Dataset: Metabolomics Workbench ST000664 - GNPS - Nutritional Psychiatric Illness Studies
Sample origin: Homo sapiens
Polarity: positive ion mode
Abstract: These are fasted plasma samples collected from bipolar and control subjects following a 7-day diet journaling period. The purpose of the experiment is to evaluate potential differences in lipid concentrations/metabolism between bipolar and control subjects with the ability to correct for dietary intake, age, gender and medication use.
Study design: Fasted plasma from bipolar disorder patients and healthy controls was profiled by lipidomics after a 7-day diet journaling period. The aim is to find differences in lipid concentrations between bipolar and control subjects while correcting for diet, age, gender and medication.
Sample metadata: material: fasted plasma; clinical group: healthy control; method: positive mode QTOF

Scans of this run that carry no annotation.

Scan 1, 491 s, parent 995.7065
strong (>30%): 801.6774
medium (5-30%): 184.0733 995.7134

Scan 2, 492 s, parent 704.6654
strong (>30%): 704.6645
medium (5-30%): 59.0629
weak (<5%): 184.0735 185.0770 262.2519 628.6055 646.5917 646.6146 669.5873

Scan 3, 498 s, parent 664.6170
strong (>30%): 629.5475 646.6131
medium (5-30%): 264.2686 337.2717 339.2908 341.3011 365.3059 367.3223 628.6038 647.5457

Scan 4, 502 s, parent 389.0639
strong (>30%): 195.0358
medium (5-30%): 116.9682 371.0538 389.0633
weak (<5%): 134.9787 152.9885 329.0046

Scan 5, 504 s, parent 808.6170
strong (>30%): 808.6080
medium (5-30%): 361.2738 448.3543 667.6028
weak (<5%): 184.0750 269.2288 350.3725 484.2788 625.5206 749.5115

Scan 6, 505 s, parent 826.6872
strong (>30%): 184.0725 778.6081 815.6948
medium (5-30%): 654.6113 768.5744 816.6940
weak (<5%): 767.5775 779.6008 797.6767 808.6568

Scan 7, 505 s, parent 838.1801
strong (>30%): 654.6138 778.6040 779.6122
medium (5-30%): 655.6174 838.1865
weak (<5%): 146.9828 184.0768 614.6057 820.7073

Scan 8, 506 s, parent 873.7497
strong (>30%): 815.6961
medium (5-30%): 184.0735 873.7510
weak (<5%): 813.0542

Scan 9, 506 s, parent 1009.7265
strong (>30%): 815.6946
medium (5-30%): 184.0734 1009.7203
weak (<5%): 413.2628 619.5263

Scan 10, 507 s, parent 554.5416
strong (>30%): 270.2828 311.2956
medium (5-30%): 223.0638 283.2583 288.2920 298.3021 310.3098 355.0745

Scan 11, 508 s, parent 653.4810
strong (>30%): 635.6169
medium (5-30%): 252.2689 264.2670 265.2787 353.2998 605.6287 617.5897 617.6128 618.5486 619.5245

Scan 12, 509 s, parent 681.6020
strong (>30%): 681.6021
medium (5-30%): 59.0636 341.3048 664.4584
weak (<5%): 267.2697 397.3289 552.3190 608.3968 663.6359 664.4319
